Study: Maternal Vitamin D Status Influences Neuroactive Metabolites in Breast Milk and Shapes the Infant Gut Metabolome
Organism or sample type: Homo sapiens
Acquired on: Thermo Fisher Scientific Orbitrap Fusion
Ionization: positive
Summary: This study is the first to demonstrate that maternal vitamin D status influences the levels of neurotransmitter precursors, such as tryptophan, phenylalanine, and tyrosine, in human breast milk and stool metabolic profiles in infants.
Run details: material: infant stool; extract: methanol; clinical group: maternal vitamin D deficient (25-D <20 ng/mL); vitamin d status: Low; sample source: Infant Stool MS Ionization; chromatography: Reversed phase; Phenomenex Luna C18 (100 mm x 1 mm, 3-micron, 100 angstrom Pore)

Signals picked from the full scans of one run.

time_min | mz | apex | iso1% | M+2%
17.79 | 435.3465 | 2.8e4 | 31 | -
17.80 | 399.3256 | 2.3e4 | - | -
17.81 | 129.0546 | 8.7e4 | - | -
17.82 | 294.7509 | 1.3e5 | 35 | -
17.82 | 255.1591 | 2.1e4 | - | -
17.83 | 330.3366 | 2.3e4 | - | -
17.84 | 165.9829 | 2.5e4 | - | -
17.85 | 371.3008 | 5.7e4 | - | -
17.88 | 187.9596 | 2.6e4 | - | -
17.89 | 201.9757 | 1.4e4 | - | -
17.90 | 428.3730 | 2.4e4 | 25 | -
17.93 | 402.3483 | 3.6e4 | - | -
17.93 | 243.1954 | 1.4e4 | - | -
17.94 | 371.3008 | 5.7e4 | 20 | -
17.94 | 303.0583 | 1.6e4 | - | -
17.94 | 425.3452 | 1.5e4 | - | -
17.94 | 294.2638 | 7.2e4 | 17 | -
17.94 | 225.1961 | 2.1e4 | - | -
17.96 | 271.1879 | 8.4e4 | 16 | -
17.96 | 424.3418 | 5.6e4 | - | -
17.96 | 444.3680 | 2.7e4 | 25 | -
17.98 | 225.1485 | 4.5e4 | 17 | -
17.98 | 172.1696 | 3.6e4 | - | -
17.98 | 417.3360 | 3.4e4 | 31 | -
18.00 | 371.3007 | 3.9e4 | - | -
18.01 | 216.1383 | 2.5e4 | - | -
18.01 | 613.3935 | 1.8e4 | - | -
18.03 | 371.2644 | 1.5e4 | - | -
18.04 | 371.3287 | 4.9e4 | - | -
18.04 | 543.9828 | 2.6e4 | - | -
18.05 | 129.0699 | 2.0e4 | - | -
18.06 | 307.2267 | 2.2e4 | - | -
18.08 | 112.0180 | 1.1e5 | - | -
18.08 | 172.9564 | 2.8e4 | - | -
18.10 | 333.2634 | 5.0e4 | 24 | -
18.10 | 201.9757 | 1.5e4 | - | -
18.14 | 211.1329 | 1.7e4 | - | -
18.15 | 371.3008 | 4.8e4 | 20 | -
18.16 | 158.9861 | 5.5e4 | - | -
18.16 | 174.9568 | 3.7e4 | - | -
